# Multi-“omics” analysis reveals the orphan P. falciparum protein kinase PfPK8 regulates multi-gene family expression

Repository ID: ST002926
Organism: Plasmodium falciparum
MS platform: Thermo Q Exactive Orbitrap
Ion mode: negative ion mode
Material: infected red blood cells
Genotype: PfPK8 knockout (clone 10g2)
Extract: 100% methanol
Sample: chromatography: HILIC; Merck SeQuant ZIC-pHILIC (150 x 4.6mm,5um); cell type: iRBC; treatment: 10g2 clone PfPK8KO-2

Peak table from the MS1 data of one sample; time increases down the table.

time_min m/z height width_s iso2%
0.33 112.979 1.6e5 10 -
0.59 255.261 5.1e4 26 -
0.61 112.973 7.5e4 16 -
0.68 112.977 2.8e5 12 -
0.72 112.975 1.4e5 16 -
0.77 112.994 2.2e5 42 -
0.84 112.979 1.6e5 27 -
0.99 112.971 4.8e4 9 -
1.14 112.994 2.5e5 33 -
1.14 255.261 5.8e4 37 -
1.14 227.225 5.6e4 40 -
1.24 112.992 1.7e5 20 -
1.27 112.977 2.0e5 25 -
1.52 94.980 1.1e5 20 -
1.64 112.979 1.5e5 8 -
1.70 96.970 1.2e5 15 -
1.73 111.020 2.5e5 14 -
1.77 112.977 2.1e5 23 -
1.95 112.994 2.9e5 33 -
2.06 112.977 2.6e5 8 -
2.08 96.970 1.4e5 41 -
2.13 112.994 1.9e5 8 -
2.26 99.045 9.3e4 211 -
2.31 112.977 2.1e5 24 -
2.36 227.225 5.4e4 6 -
2.36 255.261 5.3e4 13 -
2.38 112.994 2.7e5 4 -
2.38 112.979 1.7e5 30 -
2.39 112.972 5.6e4 12 -
2.51 112.978 2.8e5 8 -
2.54 112.997 7.0e4 16 -
2.56 112.994 2.1e5 12 -
2.74 255.197 4.8e4 42 -
2.81 112.977 2.1e5 11 -
2.82 112.974 7.4e4 11 -
2.87 96.970 1.4e5 42 -
2.94 112.994 2.5e5 26 -
3.07 112.978 1.7e5 24 -
3.17 96.970 1.4e5 18 -
3.17 112.979 1.4e5 7 -
3.17 255.261 5.2e4 21 -
3.18 112.977 2.9e5 7 -
3.18 227.178 5.3e4 27 -
3.30 101.024 4.8e4 152 -
3.35 85.029 6.3e4 47 -
3.43 112.997 1.3e5 9 -
3.43 137.941 7.2e4 129 -
3.51 1035.763 1.2e5 8 -
3.51 1037.779 1.0e5 8 -
3.51 982.719 8.4e4 10 -
3.51 957.716 7.1e4 8 -
3.51 1040.797 6.7e4 9 -
3.51 149.082 5.4e4 68 -
3.51 1005.716 5.3e4 7 -
3.51 490.307 5.0e4 10 -
3.52 1010.751 1.6e5 8 -
3.52 1008.737 9.0e4 14 -
3.52 1033.747 7.3e4 11 -
3.52 987.752 6.8e4 11 -
3.54 85.837 1.0e5 5 -
3.54 112.999 7.8e4 7 -
3.54 999.761 6.1e4 6 -
3.56 1038.784 8.2e4 8 -
3.59 791.486 2.1e5 14 -
3.59 85.947 2.0e5 6 -
3.59 766.475 1.2e5 7 -
3.59 88.617 1.1e5 13 -
3.59 771.372 7.6e4 6 -
3.60 817.502 1.2e5 9 -
3.60 85.278 6.8e4 7 -
3.63 86.062 4.2e5 15 -
3.63 85.503 3.9e5 12 -
3.63 819.519 3.0e5 10 -
3.63 85.838 2.9e5 12 -
3.63 717.472 2.7e5 12 -
3.63 765.471 2.6e5 9 -
3.63 85.947 2.5e5 10 -
3.63 88.393 2.0e5 12 -
3.63 742.475 1.9e5 7 -
3.63 85.614 1.7e5 7 -
3.63 473.283 1.5e5 10 -
3.63 86.059 1.2e5 16 -
3.63 88.504 8.3e4 12 -
3.63 88.169 5.8e4 7 -
3.65 731.488 3.5e5 13 -
3.65 85.724 1.7e5 9 -
3.65 778.561 1.6e5 13 -
3.65 89.836 1.2e5 10 -
3.65 85.500 1.1e5 7 -
3.66 446.281 2.3e5 7 -
3.66 461.751 1.3e5 5 -
3.68 459.289 3.8e5 14 -
3.68 87.618 2.5e5 6 -
3.68 88.390 6.9e4 13 -
3.70 460.798 3.4e5 13 -
3.70 732.486 2.7e5 16 -
3.70 466.308 2.4e5 15 -
3.70 95.954 1.8e5 5 -
3.70 475.264 1.6e5 8 -
3.70 463.265 7.7e4 12 -
3.71 450.257 2.6e5 11 -
3.71 781.496 2.4e5 16 -
3.71 755.486 1.9e5 10 -
3.71 461.249 1.9e5 9 -
3.71 718.476 1.8e5 5 -
3.73 858.523 4.3e5 13 -
3.73 86.174 2.9e5 18 -
3.73 741.471 2.9e5 10 -
3.73 888.568 2.5e5 5 -
3.73 738.501 2.4e5 6 -
3.73 672.469 2.3e5 8 -
3.73 669.451 1.8e5 12 -
3.73 86.286 1.0e5 21 -
3.73 737.997 9.6e4 5 -
3.73 722.486 9.3e4 11 -
3.73 957.717 9.1e4 8 -
3.73 87.281 7.3e4 7 -
3.73 96.064 6.8e4 13 -
3.74 800.549 4.2e5 19 -
3.74 780.482 4.0e5 11 -
3.74 697.482 3.9e5 13 -
3.74 391.247 3.6e5 4 -
3.74 909.550 3.5e5 14 -
3.74 426.968 3.5e5 11 -
3.74 87.170 3.4e5 11 -
3.74 112.977 3.2e5 7 -
3.74 90.173 3.1e5 12 -
3.74 825.556 2.8e5 14 -
3.74 1007.732 2.6e5 4 -
3.74 87.506 2.5e5 12 -
3.74 981.716 2.5e5 11 -
3.74 92.952 2.5e5 9 -
3.74 724.491 2.3e5 9 -
3.74 695.466 2.2e5 13 -
3.74 881.518 2.2e5 7 -
3.74 95.954 2.1e5 4 -
3.74 92.728 2.1e5 6 -
3.74 89.837 2.1e5 9 -
3.74 95.730 2.0e5 5 -
3.74 1038.783 2.0e5 13 -
3.74 725.996 1.9e5 11 -
3.74 464.272 1.9e5 11 -
3.74 729.472 1.8e5 11 -
3.74 449.249 1.5e5 8 -
3.74 87.392 1.4e5 11 -
3.74 90.058 1.4e5 17 -
3.74 87.729 1.4e5 12 -
3.74 458.282 9.5e4 11 -
3.74 95.506 8.0e4 9 -
3.74 313.164 7.9e4 9 -
3.76 983.732 3.5e5 11 -
3.76 386.761 3.0e5 8 -
3.76 723.495 2.7e5 15 -
3.76 418.774 2.7e5 11 -
3.76 309.174 2.6e5 8 -
3.76 1039.792 2.2e5 5 -
3.76 855.504 1.8e5 13 -
3.76 385.753 1.0e5 5 -
3.76 90.170 9.2e4 8 -
3.76 726.502 7.5e4 10 -
3.77 701.512 4.3e5 16 -
3.77 378.745 4.2e5 6 -
3.77 298.156 2.4e5 7 -
3.77 91.022 2.3e5 5 -
3.77 353.200 1.9e5 5 -
3.77 85.502 1.9e5 5 -
3.79 699.496 4.4e5 22 -
3.79 839.562 4.3e5 16 -
3.79 322.214 3.6e5 12 -
3.79 847.534 2.7e5 12 -
3.79 1037.777 2.7e5 16 -
3.79 87.168 9.3e4 16 -
3.79 402.745 8.6e4 6 -
3.80 101.061 2.6e5 213 -
3.80 505.052 2.4e5 6 -
3.80 95.730 1.9e5 9 -
3.80 377.738 1.7e5 7 -
3.80 786.606 1.1e5 6 -
3.80 411.348 9.2e4 9 -
3.82 671.466 4.7e5 12 -
3.82 404.255 4.6e5 12 -
3.82 390.745 4.5e5 13 -
3.82 645.450 2.9e5 11 -
3.82 315.137 9.2e4 6 -
3.83 87.618 4.1e5 9 -
3.83 763.523 2.7e5 10 -
3.83 92.839 2.5e5 10 -
3.83 337.311 2.4e5 13 -
3.83 327.234 2.1e5 12 -
3.83 367.358 9.4e4 7 -
3.83 226.164 7.9e4 6 -
3.83 95.506 7.8e4 5 -
3.85 91.022 4.5e5 5 -
3.85 446.085 4.1e5 30 -
3.85 1009.748 3.4e5 16 -
3.85 295.264 3.1e5 13 -
3.85 309.280 2.7e5 15 -
3.85 357.014 2.6e5 13 -
3.85 307.264 2.3e5 7 -
3.85 87.730 2.0e5 9 -
3.85 96.066 1.7e5 11 -
3.85 647.465 1.0e5 18 -
3.85 87.504 8.9e4 17 -
3.86 281.281 4.6e5 8 -
3.86 95.954 3.0e5 12 -
3.86 112.994 2.6e5 3 -
3.86 369.265 2.2e5 6 -
3.86 89.043 9.5e4 23 -
3.86 95.842 7.5e4 12 -
3.88 331.265 1.8e5 7 -
3.88 92.839 1.7e5 4 -
3.89 241.039 5.0e5 26 -
3.89 297.280 4.0e5 16 -
3.89 312.299 3.5e5 13 -
3.89 447.086 2.0e5 23 -
3.89 380.756 2.0e5 6 -
3.89 353.270 1.9e5 9 -
3.89 85.950 1.9e5 5 -
3.89 223.040 1.1e5 16 -
3.89 239.069 6.9e4 7 -
3.91 301.218 4.5e5 12 -
3.91 507.273 2.1e5 10 -
3.91 330.273 1.8e5 13 -
3.92 91.022 3.4e5 4 -
3.92 248.080 2.9e5 8 -
3.92 330.252 2.2e5 15 -
3.92 447.061 2.0e5 5 -
3.94 762.513 4.7e5 15 -
3.94 399.250 2.9e5 6 -
3.94 285.222 2.4e5 24 -
3.94 355.249 2.2e5 13 -
3.94 369.301 1.9e5 9 -
3.94 325.275 9.5e4 18 -
3.95 431.033 3.8e5 22 -
3.95 315.076 3.8e5 32 -
3.95 635.490 3.3e5 6 -
3.95 300.045 3.3e5 16 -
3.95 341.233 3.1e5 11 -
3.95 737.496 3.1e5 28 -
3.95 355.285 2.9e5 6 -
3.95 374.065 2.9e5 11 -
3.95 251.096 2.3e5 7 -
3.95 339.254 1.9e5 10 -
3.97 299.223 4.6e5 11 -
3.97 373.043 3.7e5 25 -
3.97 497.289 2.2e5 10 -
3.97 144.067 6.4e4 4 -
3.98 281.216 4.2e5 8 -
3.98 112.977 3.0e5 5 -
3.98 311.223 2.8e5 9 -
3.98 325.238 2.0e5 8 -
3.98 311.259 1.9e5 12 -
3.98 239.129 1.6e5 10 -
3.98 94.980 1.5e5 17 -
3.98 112.997 1.2e5 5 -
3.98 284.284 8.8e4 20 -
4.00 327.217 3.7e5 9 -
4.00 636.493 2.0e5 5 -
4.00 277.144 1.4e5 11 -
4.00 329.232 8.7e4 10 -
4.01 254.221 2.5e5 12 -
4.01 225.186 2.0e5 5 -
4.01 99.045 1.4e5 13 -
4.01 91.288 9.2e4 5 -
4.01 896.602 7.9e4 25 -
4.01 90.951 6.1e4 21 -
4.03 299.259 3.2e5 14 -
4.03 167.020 2.1e5 15 -
4.03 417.072 1.9e5 17 -
4.03 343.053 1.6e5 15 -
4.05 313.202 4.6e5 10 -
4.05 840.539 3.7e5 21 -
4.05 866.564 2.5e5 23 -
4.05 171.103 2.0e5 8 -
4.05 374.044 1.3e5 13 -
4.05 686.477 1.2e5 14 -
4.05 295.228 1.2e5 5 -
4.05 277.181 1.2e5 9 -
4.05 177.139 1.1e5 6 -
4.05 316.075 6.6e4 15 -
4.05 103.040 5.0e4 8 -
4.06 213.186 4.7e5 12 -
4.06 536.505 2.4e5 27 -
4.06 294.179 1.9e5 5 -
4.06 285.244 6.9e4 6 -
4.08 299.187 4.4e5 11 -
4.08 661.505 4.1e5 26 -
4.08 91.022 3.9e5 5 -
4.08 166.040 3.7e5 35 -
4.08 869.575 3.0e5 23 -
4.08 297.207 2.2e5 11 -
4.08 215.165 1.3e5 5 -
4.08 311.099 1.2e5 19 -
4.08 225.150 1.2e5 23 -
4.08 803.567 1.2e5 4 -
4.08 273.208 1.2e5 9 -
4.08 94.067 6.5e4 9 -
4.09 149.009 4.1e5 34 -
4.09 666.540 3.9e5 27 -
4.09 283.192 2.8e5 9 -
4.09 89.024 2.2e5 50 -
4.09 117.056 2.1e5 17 -
4.09 832.575 2.0e5 22 -
4.09 647.618 1.7e5 19 -
4.09 281.216 1.5e5 5 -
4.09 491.091 1.4e5 8 -
4.09 341.197 1.2e5 9 -
4.09 311.186 4.9e4 4 -
4.11 255.205 2.6e5 4 -
4.11 537.508 1.2e5 18 -
4.11 258.241 5.7e4 9 -
4.12 702.508 3.5e5 28 -
4.12 271.228 3.0e5 12 -
4.12 870.585 2.8e5 25 -
4.12 341.269 2.6e5 16 -
4.12 211.134 2.0e5 6 -
4.12 611.489 1.8e5 15 -
4.12 283.207 1.5e5 6 -
4.12 651.521 1.4e5 15 -
4.12 90.953 1.4e5 18 -
4.12 613.502 1.3e5 9 -
4.12 267.160 1.2e5 11 -
4.12 1012.766 1.2e5 8 -
4.12 383.280 1.2e5 16 -
4.12 244.138 1.1e5 5 -
4.12 609.474 1.1e5 16 -
4.12 221.155 6.3e4 18 -
4.14 804.582 4.9e5 30 -
4.14 667.551 4.5e5 26 -
4.14 730.539 3.6e5 35 -
4.14 497.335 2.4e5 24 -
4.14 726.509 2.1e5 15 -
4.14 91.289 2.0e5 34 -
4.14 722.513 1.8e5 4 -
4.14 327.181 1.6e5 9 -
4.14 653.538 1.3e5 12 -
4.14 301.024 1.3e5 4 -
4.14 301.202 1.1e5 12 -
4.14 94.291 9.2e4 8 -
4.14 239.069 8.0e4 19 -
4.14 983.733 6.0e4 6 -
4.14 273.171 5.5e4 10 -
4.14 88.062 5.1e4 16 -
4.14 226.026 5.1e4 11 -
4.14 91.064 4.9e4 19 -
4.15 167.038 2.9e5 23 -
4.15 269.176 2.8e5 11 -
4.15 802.562 2.1e5 26 -
4.15 170.131 1.8e5 8 -
4.15 687.520 1.7e5 7 -
4.15 221.049 1.3e5 14 -
4.15 1014.783 1.2e5 11 -
4.15 239.073 5.7e4 16 -
4.17 646.614 3.6e5 31 -
4.17 750.545 3.5e5 40 -
4.17 780.540 3.1e5 17 -
4.17 112.994 2.6e5 5 -
4.17 728.525 2.0e5 15 -
4.17 659.489 1.9e5 8 -
4.17 297.083 1.3e5 5 -
4.17 867.561 1.0e5 9 -
4.17 164.061 5.2e4 9 -
4.18 91.177 4.0e5 71 -
4.18 808.573 2.4e5 30 -
4.18 805.583 2.4e5 10 -
4.18 668.555 1.9e5 23 -
4.18 443.248 1.8e5 12 -
4.18 778.568 1.6e5 13 -
4.18 1009.746 1.5e5 5 -
4.18 183.139 1.3e5 4 -
4.18 259.155 1.2e5 12 -
4.18 91.174 1.2e5 49 -
4.18 223.052 7.0e4 5 -
4.18 259.192 6.8e4 5 -
4.18 165.030 5.2e4 5 -
4.20 279.124 3.0e5 26 -
4.20 731.544 2.0e5 17 -
4.20 237.080 1.5e5 6 -
4.20 763.508 1.2e5 5 -
4.20 257.212 1.2e5 7 -
4.20 679.505 1.1e5 20 -
4.20 94.291 1.0e5 7 -
4.20 644.599 1.0e5 28 -
4.20 851.615 9.8e4 11 -
4.20 377.281 9.7e4 21 -
4.20 1039.795 9.4e4 16 -
4.20 101.024 5.5e4 7 -
4.21 255.160 3.0e5 12 -
4.21 163.123 2.0e5 9 -
4.21 723.506 1.4e5 9 -
4.23 197.118 1.7e5 6 -
4.23 187.134 1.6e5 11 -
4.23 313.166 1.3e5 7 -
4.23 398.327 1.2e5 6 -
4.23 121.041 5.2e4 9 -
4.24 834.591 4.9e5 41 -
4.24 413.197 4.2e5 18 -
4.24 796.565 2.1e5 28 -
4.24 525.303 1.9e5 6 -
4.24 245.176 1.6e5 7 -
